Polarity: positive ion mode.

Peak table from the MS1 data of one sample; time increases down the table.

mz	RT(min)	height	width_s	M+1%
618.087	3.88	4.5e1	4	-
1129.298	3.88	3.7e1	3	-
1184.263	3.88	2.7e1	3	-
1763.412	3.88	1.2e1	3	-
587.148	3.89	4.1e1	4	-
566.668	3.89	3.7e1	5	-
593.130	3.89	1.6e1	3	-
117.939	3.89	9.1e0	3	-
111.020	3.91	2.1e1	5	-
209.159	3.92	6.0e1	2	-
385.141	3.92	2.3e1	3	-
145.935	3.92	1.4e1	6	-
633.160	3.92	4.8e1	3	-
333.047	3.92	2.6e1	3	-
710.087	3.92	1.1e1	3	-
1222.323	3.93	6.0e1	3	-
102.094	3.95	1.8e1	18	-
111.984	3.96	1.4e1	10	-
186.965	3.97	2.7e1	9	-
759.242	3.97	1.0e1	4	-
552.315	3.98	1.7e1	4	-
355.069	3.99	1.1e1	4	-
110.021	4.00	1.0e1	11	-
191.145	4.02	2.2e1	2	-
209.158	4.03	4.7e1	3	-
111.022	4.03	3.2e1	31	-
158.009	4.03	1.9e1	4	-
653.320	4.03	5.3e1	2	-
102.097	4.05	1.2e1	6	-
587.148	4.06	3.6e1	3	-
664.088	4.06	2.1e1	3	-
956.149	4.07	5.0e1	3	-
130.973	4.07	3.4e1	5	-
100.514	4.07	8.1e0	9	-
548.153	4.08	2.3e1	5	-
102.093	4.08	2.1e1	6	-
115.963	4.08	8.1e0	5	-
293.074	4.09	5.0e1	3	-
1408.226	4.09	2.1e1	3	-
112.018	4.11	1.4e1	11	-
186.963	4.12	1.8e1	6	-
169.052	4.12	1.4e1	3	-
151.042	4.13	4.2e1	3	-
145.937	4.13	1.0e1	10	-
448.104	4.14	5.6e1	5	-
159.105	4.14	3.2e1	2	-
111.979	4.14	1.1e1	6	-
587.151	4.16	5.8e1	4	28
567.745	4.16	2.7e1	3	-
1695.509	4.16	2.4e1	3	-
664.086	4.17	6.3e1	4	52
1693.498	4.17	4.7e1	3	-
310.046	4.17	2.7e1	4	-
603.127	4.17	2.3e1	4	-
114.975	4.17	1.1e1	8	-
667.096	4.18	1.4e1	4	-
331.056	4.18	8.1e0	4	-
156.973	4.19	8.1e0	7	-
201.015	4.20	9.7e0	3	-
186.959	4.22	2.3e1	6	-
169.978	4.23	1.0e1	6	-
184.988	4.23	8.1e0	5	-
110.022	4.24	1.4e1	10	-
758.246	4.24	1.4e1	3	-
100.511	4.24	9.1e0	6	-
610.285	4.25	1.9e1	5	-
115.968	4.25	1.4e1	4	-
112.019	4.26	1.2e1	8	-
1245.298	4.28	3.2e1	4	-
648.607	4.28	2.1e1	4	-
617.160	4.29	6.1e1	5	33
651.106	4.29	4.5e1	3	-
1213.302	4.29	2.4e1	3	-
529.056	4.30	4.4e1	5	-
325.047	4.30	2.5e1	3	-
530.053	4.30	1.3e1	3	-
621.627	4.30	9.1e0	3	-
145.937	4.32	1.3e1	5	-
141.963	4.33	5.7e1	20	-
130.971	4.35	5.8e1	26	-
112.017	4.35	1.3e1	4	-
113.970	4.36	5.2e1	10	-
158.007	4.36	1.4e1	3	-
114.977	4.36	1.3e1	5	-
128.957	4.38	4.6e1	12	-
105.038	4.38	3.7e1	3	-
111.022	4.38	3.5e1	21	-
593.161	4.38	1.2e1	4	-
115.966	4.39	1.5e1	7	-
756.198	4.40	2.8e1	4	-
771.220	4.41	4.0e1	4	-
143.109	4.41	1.4e1	3	-
142.962	4.41	8.3e0	5	-
819.225	4.41	5.3e1	3	56
841.143	4.41	3.7e1	5	-
786.219	4.41	3.0e1	4	-
787.960	4.41	9.4e0	4	-
793.466	4.41	8.1e0	4	-
647.177	4.42	6.1e1	4	-
1464.305	4.42	2.9e1	3	-
843.142	4.42	1.7e1	3	-
102.092	4.42	1.7e1	6	-
768.112	4.42	1.2e1	3	-
785.209	4.43	2.6e1	4	-
340.059	4.43	1.7e1	4	-
576.151	4.43	9.1e0	4	-
565.160	4.45	3.3e1	6	-
130.972	4.47	4.4e1	10	-
611.163	4.47	2.1e1	3	-
159.972	4.47	9.1e0	6	-
611.184	4.48	1.7e1	7	-
737.430	4.49	2.1e1	5	-
110.019	4.49	1.1e1	7	-
736.758	4.50	2.0e1	3	-
597.192	4.52	1.9e1	5	-
715.149	4.53	3.4e1	3	-
114.972	4.53	1.7e1	6	-
716.165	4.53	1.2e1	4	-
102.094	4.54	2.0e1	16	-
111.990	4.55	1.6e1	11	-
182.970	4.55	1.0e1	3	-
117.958	4.57	9.1e0	6	-
788.237	4.58	2.8e1	4	-
102.097	4.58	1.6e1	4	-
171.997	4.58	9.1e0	5	-
100.510	4.59	1.2e1	10	-
112.955	4.59	8.2e0	5	-
787.215	4.60	5.3e1	4	58
596.195	4.60	2.1e1	5	-
159.966	4.61	1.1e1	8	-
347.179	4.62	5.0e1	3	-
154.999	4.62	1.6e1	7	-
186.963	4.63	2.8e1	8	-
578.163	4.63	1.2e1	3	-
117.941	4.63	1.1e1	2	-
626.187	4.64	1.1e1	5	-
358.154	4.66	5.5e1	3	-
316.076	4.66	8.1e0	4	-
789.230	4.67	1.8e1	3	-
182.993	4.68	9.1e0	4	-
545.204	4.69	1.4e1	3	-
112.964	4.69	1.3e1	5	-
117.940	4.70	1.0e1	7	-
110.021	4.71	1.8e1	9	-
141.963	4.73	5.4e1	11	-
578.173	4.73	1.1e1	4	-
595.178	4.74	5.1e1	10	-
831.253	4.74	2.8e1	3	29
169.984	4.74	1.3e1	4	-
186.962	4.74	2.7e1	4	-
322.087	4.76	2.1e1	4	-
115.968	4.77	1.7e1	5	-
114.970	4.77	1.2e1	11	-
137.992	4.78	9.1e0	5	-
111.988	4.79	1.9e1	8	-
130.970	4.79	4.2e1	12	-
186.963	4.79	3.3e1	5	-
128.958	4.80	5.0e1	14	-
145.934	4.80	1.5e1	3	-
112.020	4.81	1.8e1	13	-
147.045	4.81	1.2e1	5	-
758.358	4.83	2.3e1	3	-
679.118	4.84	2.7e1	5	-
678.101	4.84	2.4e1	4	-
147.049	4.85	3.7e1	4	-
169.986	4.85	1.2e1	5	-
1624.370	4.85	2.1e1	4	-
859.174	4.85	8.1e0	3	-
813.191	4.86	2.9e1	4	-
815.226	4.86	2.8e1	3	71
800.720	4.86	2.6e1	4	-
1564.352	4.86	2.3e1	2	-
1541.453	4.87	4.7e1	3	-
495.157	4.87	3.3e1	2	-
1263.365	4.87	3.0e1	3	-
1209.771	4.87	1.3e1	3	-
177.060	4.88	6.2e1	5	-
798.181	4.88	4.1e1	4	-
1543.448	4.88	1.8e1	3	-
1264.389	4.88	1.8e1	3	-
650.125	4.88	1.2e1	3	-
793.210	4.89	5.6e1	4	-
414.069	4.90	1.6e1	5	-
102.091	4.90	1.4e1	8	-
385.142	4.91	5.9e1	4	-
509.148	4.91	5.1e1	3	-
159.972	4.92	1.4e1	5	-
110.022	4.93	1.3e1	3	-
112.020	4.94	1.7e1	7	-
112.966	4.94	9.8e0	6	-
321.066	4.95	1.2e1	4	-
578.179	4.96	1.8e1	6	-
182.196	4.96	5.2e1	6	-
579.187	4.97	2.4e1	6	-
581.182	4.97	1.8e1	4	-
671.213	5.00	4.5e1	5	48
145.932	5.00	1.2e1	5	-
594.280	5.01	2.8e1	8	-
111.985	5.01	2.0e1	9	-
141.964	5.03	6.3e1	16	-
671.202	5.03	3.9e1	3	-
655.202	5.06	5.3e1	3	-
331.091	5.06	2.0e1	3	-
610.211	5.07	3.8e1	3	-
102.096	5.07	2.0e1	8	-
589.202	5.07	1.9e1	3	-
110.021	5.07	1.5e1	13	-
102.021	5.07	1.0e1	7	-
169.983	5.07	1.1e1	4	-
102.014	5.07	8.5e0	5	-
115.970	5.08	1.8e1	6	-
159.971	5.10	1.5e1	3	-
186.961	5.12	3.7e1	8	-
110.019	5.12	1.4e1	6	-
595.180	5.14	6.1e1	6	-
201.013	5.14	1.0e1	9	-
128.954	5.17	4.8e1	3	-
639.211	5.17	3.2e1	3	-
112.018	5.17	2.3e1	11	-
771.735	5.17	9.1e0	3	-
158.009	5.18	2.2e1	10	-
110.019	5.20	1.9e1	3	-
145.935	5.20	1.2e1	7	-
114.977	5.21	1.1e1	5	-
236.947	5.21	1.1e1	6	-
509.153	5.22	1.1e1	3	-
115.968	5.23	2.6e1	3	-
143.965	5.23	9.1e0	8	-
743.266	5.23	8.1e0	5	-
112.960	5.24	1.6e1	2	-
383.159	5.24	1.2e1	4	-
182.985	5.25	1.7e1	8	-
186.964	5.26	2.8e1	6	-
110.023	5.27	2.4e1	5	-
1531.332	5.29	4.6e1	3	-
525.136	5.29	3.5e1	5	-
169.985	5.29	1.8e1	4	-
496.149	5.30	5.8e1	4	-
592.064	5.30	5.7e1	3	-
830.197	5.30	2.0e1	4	-
355.103	5.30	1.0e1	3	-
829.210	5.31	3.7e1	4	-
757.219	5.31	3.6e1	4	-
112.965	5.31	1.4e1	4	-
771.228	5.32	1.6e1	4	-
111.985	5.33	2.2e1	6	-
156.969	5.34	1.2e1	6	-
112.017	5.34	2.0e1	6	-
102.094	5.34	1.8e1	18	-
846.226	5.34	1.3e1	3	-
117.936	5.34	8.4e0	7	-
158.009	5.39	1.6e1	7	-
169.981	5.39	1.1e1	4	-
100.508	5.40	1.3e1	12	-
128.956	5.40	4.9e1	12	-
185.991	5.40	9.1e0	6	-
479.133	5.40	8.1e0	3	-
520.246	5.41	1.8e1	5	-
145.942	5.43	1.4e1	4	-
130.009	5.43	1.2e1	4	-
775.222	5.44	2.0e1	3	-
130.969	5.45	5.1e1	5	-
112.019	5.47	2.3e1	8	-
156.974	5.48	1.4e1	6	-
491.128	5.49	2.3e1	6	-
141.964	5.50	5.8e1	10	-
744.231	5.50	5.4e1	3	-
114.973	5.51	1.6e1	6	-
331.089	5.52	5.3e1	4	-
671.219	5.53	3.2e1	5	-
771.245	5.53	2.4e1	3	-
159.969	5.53	1.3e1	8	-
143.962	5.53	1.1e1	5	-
718.231	5.54	1.2e1	4	-
802.255	5.56	1.9e1	3	26
186.964	5.57	3.4e1	11	-
158.005	5.57	1.7e1	9	-
156.968	5.57	1.2e1	6	-
208.946	5.57	8.1e0	4	-
111.982	5.58	1.8e1	3	-
112.964	5.61	1.9e1	8	-
145.935	5.61	1.4e1	3	-
117.965	5.62	1.0e1	4	-
115.969	5.63	1.8e1	15	-
154.993	5.64	1.9e1	3	-
599.322	5.65	3.1e1	5	-
141.963	5.67	6.0e1	4	-
114.974	5.67	1.5e1	7	-
111.988	5.67	2.1e1	3	-
110.020	5.68	2.4e1	11	-
419.145	5.68	1.5e1	3	-
567.180	5.69	6.3e1	4	-
405.140	5.69	1.6e1	4	-
156.974	5.69	9.1e0	4	-
111.524	5.70	1.1e1	8	-
149.957	5.72	8.1e0	5	-
493.144	5.73	1.8e1	3	-
111.986	5.74	2.1e1	5	-
100.511	5.74	1.6e1	16	-
771.233	5.75	5.9e1	3	-
285.184	5.76	1.2e1	4	-
102.092	5.77	1.7e1	9	-
430.009	5.78	1.9e1	3	-
493.152	5.78	1.5e1	5	-
169.991	5.78	1.2e1	3	-
112.966	5.78	1.1e1	10	-
137.991	5.79	8.1e0	10	-
271.196	5.80	1.6e1	4	-
219.108	5.83	1.6e1	4	-
177.057	5.83	1.1e1	3	-
111.519	5.84	9.1e0	7	-
145.936	5.85	1.5e1	6	-
112.017	5.89	2.2e1	8	-
121.033	5.90	1.5e1	4	-
233.994	5.90	1.4e1	5	-
237.963	5.91	4.2e1	3	-
241.891	5.91	9.1e0	4	-
186.961	5.93	3.9e1	7	-
689.225	5.93	1.8e1	3	-
102.017	5.93	9.1e0	11	-
114.972	5.96	1.6e1	13	-
158.007	5.97	1.7e1	15	-
100.509	5.97	1.6e1	5	-
102.094	6.03	2.0e1	7	-
112.966	6.03	1.4e1	12	-
469.123	6.05	3.9e1	3	-
169.981	6.05	1.3e1	3	-
258.892	6.05	8.1e0	4	-
130.969	6.05	6.0e1	7	-
186.961	6.05	3.7e1	4	-
182.983	6.05	1.6e1	4	-
111.987	6.07	2.1e1	13	-
776.239	6.07	1.5e1	3	-
659.216	6.08	4.4e1	3	-
660.201	6.10	1.3e1	5	-
331.086	6.10	1.3e1	5	-
182.992	6.10	1.3e1	4	-
126.960	6.10	1.0e1	5	-
158.011	6.11	1.9e1	13	-
527.152	6.11	1.3e1	6	-
671.223	6.12	2.0e1	4	-
115.968	6.13	2.2e1	15	-
393.084	6.13	1.1e1	3	-
110.022	6.15	1.9e1	9	-
139.994	6.16	1.1e1	3	-
201.015	6.16	1.1e1	3	-
169.984	6.21	1.8e1	3	-
241.886	6.21	8.8e0	5	-
182.996	6.22	1.4e1	4	-
478.161	6.22	1.6e1	2	-
154.999	6.27	2.0e1	6	-
156.976	6.27	1.5e1	3	-
689.226	6.28	4.4e1	3	-
690.218	6.28	1.6e1	3	-
331.083	6.30	1.5e1	6	-
509.163	6.30	1.3e1	4	-
430.143	6.32	4.7e1	5	-
186.960	6.33	3.9e1	15	-
179.146	6.33	2.9e1	5	-
159.969	6.33	1.3e1	10	-
110.020	6.34	2.1e1	19	-
201.015	6.34	8.1e0	6	-
669.190	6.35	3.2e1	4	-
115.966	6.35	2.1e1	4	-
111.519	6.35	1.0e1	5	-
447.235	6.37	1.1e1	3	-
656.103	6.39	1.2e1	3	-
824.326	6.40	3.7e1	4	-
547.301	6.40	2.9e1	2	-
743.213	6.40	2.0e1	2	-
760.224	6.40	1.5e1	4	-
255.221	6.41	1.8e1	3	-
575.204	6.41	8.1e0	4	-
177.061	6.42	3.3e1	3	-
158.006	6.42	1.4e1	4	-
145.930	6.42	1.2e1	5	-
115.970	6.43	1.7e1	6	-
158.001	6.44	1.7e1	7	-
111.522	6.44	1.1e1	8	-
143.961	6.44	1.1e1	5	-
100.510	6.45	2.0e1	4	-
172.002	6.45	1.3e1	4	-
419.109	6.47	3.2e1	5	-
258.897	6.47	8.1e0	6	-
186.964	6.48	4.8e1	12	-
303.887	6.48	8.1e0	4	-
169.983	6.49	1.5e1	3	-
115.966	6.49	1.7e1	4	-
110.024	6.52	1.9e1	4	-
115.969	6.54	2.3e1	5	-
171.997	6.54	1.4e1	5	-
111.522	6.55	1.2e1	6	-
102.021	6.55	9.1e0	4	-
145.935	6.55	1.4e1	3	-
111.984	6.58	3.3e1	9	-
186.964	6.60	4.8e1	12	-
169.982	6.60	2.1e1	9	-
149.960	6.61	8.1e0	5	-
315.243	6.62	2.1e1	5	-
114.974	6.62	1.1e1	5	-
